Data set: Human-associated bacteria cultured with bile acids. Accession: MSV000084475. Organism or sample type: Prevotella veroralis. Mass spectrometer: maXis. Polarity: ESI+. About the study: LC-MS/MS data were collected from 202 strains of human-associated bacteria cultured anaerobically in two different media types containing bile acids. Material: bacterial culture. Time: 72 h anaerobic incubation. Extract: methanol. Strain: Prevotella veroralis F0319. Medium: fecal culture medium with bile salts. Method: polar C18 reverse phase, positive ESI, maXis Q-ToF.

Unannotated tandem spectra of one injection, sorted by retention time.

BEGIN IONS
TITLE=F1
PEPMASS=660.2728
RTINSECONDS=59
86.0973 4
97.0276 15
112.0497 8
115.0402 4
133.0508 13
136.0612 8
144.0999 4
152.0531 3
157.0533 4
200.1263 15
218.1391 10
228.1217 7
246.1333 100
247.1385 13
248.1413 4
264.1436 12
288.1415 3
325.1483 3
339.1787 3
345.1171 4
378.1781 7
439.1976 3
510.2163 6
523.7357 5
528.2386 4
596.2651 4
642.2576 8
643.2540 3
END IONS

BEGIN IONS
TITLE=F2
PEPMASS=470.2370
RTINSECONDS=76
97.0281 69
112.0518 100
115.0874 87
127.0880 45
129.0713 35
129.1417 39
136.0610 71
141.1041 48
147.0798 94
152.0555 88
155.0824 43
169.0976 45
171.0729 41
181.0961 36
189.0851 52
197.1036 52
205.1364 34
226.1215 70
244.1269 52
269.1204 38
299.1735 49
313.1562 85
313.6600 54
337.1455 50
348.2023 46
397.2026 76
427.2438 59
455.2376 57
END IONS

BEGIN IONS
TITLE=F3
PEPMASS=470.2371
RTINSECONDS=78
86.0621 22
90.0555 48
112.0519 19
141.1019 57
147.0776 50
152.0569 53
155.0822 43
169.0981 33
171.0743 35
187.1032 21
195.0943 21
197.1020 37
214.1276 27
218.1105 19
226.1187 26
244.1285 47
283.1380 21
285.1569 26
312.1718 20
313.1556 49
315.1668 52
339.1596 19
361.6816 43
368.2030 20
427.2473 42
428.2309 32
455.2339 100
456.2472 25
END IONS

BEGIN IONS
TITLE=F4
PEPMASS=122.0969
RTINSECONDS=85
77.0393 29
78.9850 3
79.0547 47
80.0557 3
81.0341 4
95.0495 9
103.0547 35
104.0581 7
105.0465 5
105.0708 100
106.0728 15
120.0786 8
END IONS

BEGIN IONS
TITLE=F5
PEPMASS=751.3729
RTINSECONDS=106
130.0552 12
147.1112 9
152.1018 8
169.0934 9
200.1336 10
240.0980 12
244.1651 35
301.1828 17
380.1567 17
389.2132 8
417.1594 10
433.1067 9
434.2019 13
497.2372 11
499.8180 10
506.1197 17
510.1798 10
526.1870 10
526.3098 29
527.5101 9
528.0975 9
603.1621 9
610.2427 10
626.3134 9
633.1660 10
643.9970 10
720.3655 9
751.3724 100
END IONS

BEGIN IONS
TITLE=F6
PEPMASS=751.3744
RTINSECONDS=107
80.9480 6
112.0502 6
155.0810 9
189.0892 8
227.0659 6
244.1672 16
283.1014 16
301.1899 34
302.1860 13
329.1864 7
341.0165 6
358.1004 6
380.1244 6
380.1597 6
396.3999 6
447.4476 6
451.1793 8
462.2225 6
470.2894 8
504.9471 7
508.2243 11
512.4752 6
526.2954 12
632.6553 6
705.2066 6
741.2698 7
745.0856 6
751.3759 100
END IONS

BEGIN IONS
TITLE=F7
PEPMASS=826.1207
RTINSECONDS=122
188.0703 32
189.0761 4
205.0966 12
622.0279 100
623.0306 11
624.0263 3
END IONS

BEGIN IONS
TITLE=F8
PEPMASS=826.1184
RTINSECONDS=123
188.0706 42
189.0777 4
205.0968 14
622.0301 100
623.0316 16
624.0386 3
END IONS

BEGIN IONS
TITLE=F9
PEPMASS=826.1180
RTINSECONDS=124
159.0930 4
188.0710 41
189.0723 7
205.0958 14
622.0298 100
623.0311 13
END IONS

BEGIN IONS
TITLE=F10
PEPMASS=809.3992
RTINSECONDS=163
120.0771 22
136.0781 21
183.1479 100
186.0895 20
211.1453 42
212.1410 23
231.0971 22
237.1250 19
245.1352 17
278.1518 24
299.1720 35
342.1938 23
353.1557 17
363.9528 17
369.1874 24
415.2342 70
416.2411 27
449.2222 16
492.2509 20
527.7358 17
598.2908 17
642.3207 20
662.8495 32
690.3512 24
803.4487 19
805.3817 23
807.3543 22
809.3965 69
END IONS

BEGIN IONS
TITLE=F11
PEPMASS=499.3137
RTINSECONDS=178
84.0476 15
86.0972 100
118.0852 20
171.0739 12
183.1545 18
211.1456 19
231.1692 34
239.1456 28
257.1860 14
264.1361 22
265.1653 46
279.1563 12
280.1510 13
296.1718 32
310.1369 13
313.6947 57
327.6839 31
328.1949 20
332.9607 15
339.1313 13
382.2679 14
396.1515 12
410.2571 16
441.2275 13
441.2717 12
446.0034 15
475.6586 13
497.2371 15
END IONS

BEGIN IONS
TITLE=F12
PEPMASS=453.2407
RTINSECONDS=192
120.0794 35
121.0907 14
137.0615 15
143.1184 18
166.0463 13
166.0863 30
167.0911 13
192.0659 17
197.1304 13
199.1051 13
217.1333 24
221.1069 13
223.1277 13
225.1610 12
227.1026 100
227.1743 25
229.1202 18
242.1899 14
245.1283 17
268.1622 19
295.0623 13
317.9034 15
326.1708 22
340.1253 15
356.2339 13
367.0767 13
378.9764 13
414.9970 16
END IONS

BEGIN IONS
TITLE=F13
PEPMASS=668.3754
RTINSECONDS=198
118.0839 19
120.0815 18
129.1009 14
183.1472 15
208.1067 15
226.1206 16
245.1172 100
286.1815 10
299.1728 10
301.1574 10
324.2288 11
340.1644 15
388.8850 13
391.9550 10
427.2881 13
445.2533 11
476.9503 11
477.0535 10
479.0196 11
490.7050 11
499.1468 11
518.5640 14
556.8475 10
565.3391 15
572.3804 12
592.3227 11
620.8009 12
653.3690 15
END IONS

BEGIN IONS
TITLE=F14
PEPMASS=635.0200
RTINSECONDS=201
84.0474 21
86.0985 25
107.0528 12
136.0742 100
147.0441 17
150.0610 12
164.9181 11
181.0962 44
226.9499 12
227.0988 14
231.1672 11
237.0611 10
264.1320 11
292.1260 20
292.1713 12
410.2820 13
419.8965 16
421.1790 22
440.2693 13
440.7594 11
456.2548 16
461.2598 11
514.8574 11
524.2231 10
524.5538 15
574.6810 13
592.6987 12
623.4058 10
END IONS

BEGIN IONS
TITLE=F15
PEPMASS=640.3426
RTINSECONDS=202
101.0695 5
136.0750 13
137.0800 7
143.1178 5
214.0790 7
227.1729 6
234.9306 6
241.1481 6
292.1293 10
329.1110 5
333.0630 100
334.0606 19
342.1689 7
361.2314 6
367.6863 5
400.8456 6
442.2799 7
451.7178 6
457.7723 5
464.5396 6
503.7110 6
520.1725 7
541.7963 6
547.1348 8
595.8079 5
637.9771 6
638.3384 6
640.3375 6
END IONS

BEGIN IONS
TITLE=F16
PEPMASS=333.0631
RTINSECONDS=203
81.0475 8
95.0607 6
116.0724 9
120.0429 11
127.0883 9
128.9834 6
130.0682 35
131.0715 8
142.9835 13
169.0108 9
177.0548 12
188.0254 9
189.1010 10
190.0773 9
194.9104 7
211.1511 7
214.0908 15
214.1227 8
224.9645 14
235.0442 9
244.9186 11
247.1287 7
254.8865 5
272.1689 9
311.0708 8
312.0914 8
331.3852 5
333.0625 100
END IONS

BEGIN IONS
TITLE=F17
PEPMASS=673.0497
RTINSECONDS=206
86.0962 68
101.0724 9
136.0758 43
211.1483 13
231.1723 21
240.0961 14
249.1586 100
277.1545 41
278.1579 11
313.0905 12
387.1900 9
405.2091 21
415.1555 9
495.3005 11
499.2712 10
510.7550 9
516.9554 10
558.6318 11
563.9868 11
575.6525 10
624.3120 10
636.8340 9
650.3515 10
669.9083 13
END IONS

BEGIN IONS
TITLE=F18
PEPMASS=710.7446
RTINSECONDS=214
84.0427 12
86.0977 73
118.0877 14
129.1014 14
136.0756 27
183.1514 11
199.1831 100
211.1406 15
227.1756 75
228.1795 17
229.1184 10
230.1088 10
231.1712 52
258.1074 11
279.1625 15
292.1259 10
306.1479 8
421.1797 10
467.2558 9
473.8194 9
517.8073 13
518.2963 27
536.8436 11
635.3621 8
649.3448 12
650.8521 14
692.9199 11
707.4277 14
END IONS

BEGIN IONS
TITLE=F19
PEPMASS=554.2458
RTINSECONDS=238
148.0385 1
245.0685 1
266.0279 1
273.0370 2
286.9893 1
290.8807 1
301.8428 1
337.2537 1
364.2328 1
382.2573 1
407.7724 1
465.2487 1
468.2912 1
500.2273 1
502.2467 2
505.2109 1
518.2393 3
519.2365 2
520.2510 1
536.2355 14
537.2414 6
538.2349 6
538.2779 1
550.4003 1
551.3459 1
552.3284 2
552.5427 1
554.2449 100
END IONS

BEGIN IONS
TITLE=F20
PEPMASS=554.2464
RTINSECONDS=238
86.0947 2
133.9752 1
139.0854 1
156.0485 1
198.0989 1
211.1108 1
229.1214 1
232.1296 1
285.1254 1
338.2552 1
338.8400 1
352.0940 1
395.2502 1
396.2426 1
406.7971 1
455.4830 1
455.7237 1
484.2553 2
492.4209 1
500.1998 2
503.2589 2
516.2147 1
518.2292 6
536.2346 13
537.2428 4
538.2361 2
538.2785 1
554.2485 100
END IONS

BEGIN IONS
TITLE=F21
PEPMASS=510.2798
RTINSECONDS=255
77.9282 2
125.0965 2
140.0687 2
173.9576 3
202.9632 2
225.1011 3
256.0728 2
278.1123 3
312.0136 2
312.1133 3
323.0202 3
331.2123 2
347.0937 2
353.2191 2
376.8100 2
389.2291 3
395.1362 2
399.2266 2
456.2511 5
457.2637 2
474.2615 12
477.2626 2
483.7505 3
490.2414 2
492.2753 2
493.2676 2
508.2656 2
510.2807 100
END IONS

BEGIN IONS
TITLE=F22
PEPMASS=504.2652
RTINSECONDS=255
117.9562 4
120.0825 5
141.1045 6
193.0434 3
275.8595 4
295.1166 6
301.1649 4
390.0378 5
422.0812 5
422.9163 4
424.2460 4
425.2481 5
442.2573 5
450.2283 10
485.2911 5
486.2553 13
487.2501 5
488.7627 6
494.2512 6
501.0914 3
504.2635 100
END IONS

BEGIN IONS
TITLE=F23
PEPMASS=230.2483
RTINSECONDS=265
84.9625 13
142.0779 9
150.9545 9
153.9561 11
173.0681 11
176.9697 6
181.0551 7
184.9527 9
185.7791 10
190.9454 8
193.0849 13
207.0662 11
212.2386 11
220.0228 14
223.1188 13
228.2686 7
230.2496 100
END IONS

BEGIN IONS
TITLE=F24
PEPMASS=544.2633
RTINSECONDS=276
80.9477 20
120.0811 12
136.9327 11
158.9639 20
173.1288 12
182.0084 15
204.0873 10
235.9136 6
271.0267 9
298.0009 8
298.8676 12
299.9797 13
300.1550 9
316.9969 13
326.9987 9
332.9048 9
378.1681 11
378.8248 9
379.8429 8
410.2068 8
420.8305 7
430.9954 17
502.9444 8
526.1881 11
544.2678 100
END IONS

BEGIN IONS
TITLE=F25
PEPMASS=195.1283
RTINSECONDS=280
84.9608 6
92.9497 4
98.9898 9
105.0454 5
107.0471 32
108.0551 6
109.1063 6
118.9183 4
122.0200 7
122.0842 5
135.0444 100
136.0489 5
137.0521 8
137.0953 5
144.0515 6
155.0754 7
157.0181 5
162.8970 5
163.0602 10
165.0982 4
169.1419 8
176.9305 5
177.0546 5
177.1036 5
178.0250 6
END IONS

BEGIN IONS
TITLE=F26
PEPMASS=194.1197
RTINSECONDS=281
107.0493 65
108.0797 7
111.0951 11
113.9640 5
121.0508 6
135.0441 100
136.0441 3
148.9874 6
149.0600 5
151.0527 6
172.0064 6
192.1348 9
END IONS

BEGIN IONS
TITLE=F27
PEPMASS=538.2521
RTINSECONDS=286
99.9855 7
200.9601 8
212.9437 7
229.1118 3
233.0934 5
250.1796 6
263.1731 6
274.8733 5
282.9444 5
289.1495 6
413.2703 3
433.1386 7
456.7651 7
503.2244 7
504.2251 12
520.2394 16
520.4130 3
521.2529 10
522.2428 6
524.2311 10
538.2512 100
END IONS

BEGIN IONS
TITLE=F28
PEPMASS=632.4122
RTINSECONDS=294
337.2536 4
355.2625 100
356.2666 26
357.2706 4
373.2727 19
374.2749 5
428.2714 4
431.2746 17
432.2832 4
447.2415 17
448.2480 3
465.2516 23
466.2584 5
483.2632 7
END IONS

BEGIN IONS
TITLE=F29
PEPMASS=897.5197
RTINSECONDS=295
80.9492 5
136.0750 3
431.2798 4
453.2593 23
454.2613 6
471.2664 5
489.2356 100
490.2372 25
491.2332 18
492.2464 3
856.5314 4
861.5463 4
END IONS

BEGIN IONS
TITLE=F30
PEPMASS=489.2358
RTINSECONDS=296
80.9479 26
82.9431 13
107.0832 7
123.1106 8
161.1346 21
176.1133 8
187.1216 7
227.1800 13
337.2541 9
355.2636 26
392.1751 8
411.2133 9
429.2324 16
431.2755 100
432.2759 9
433.2448 20
434.2355 11
438.7372 9
447.2394 34
448.2347 15
449.2835 11
453.2558 93
454.2605 23
456.2414 18
458.2375 9
465.2521 92
471.2582 14
483.2693 9
END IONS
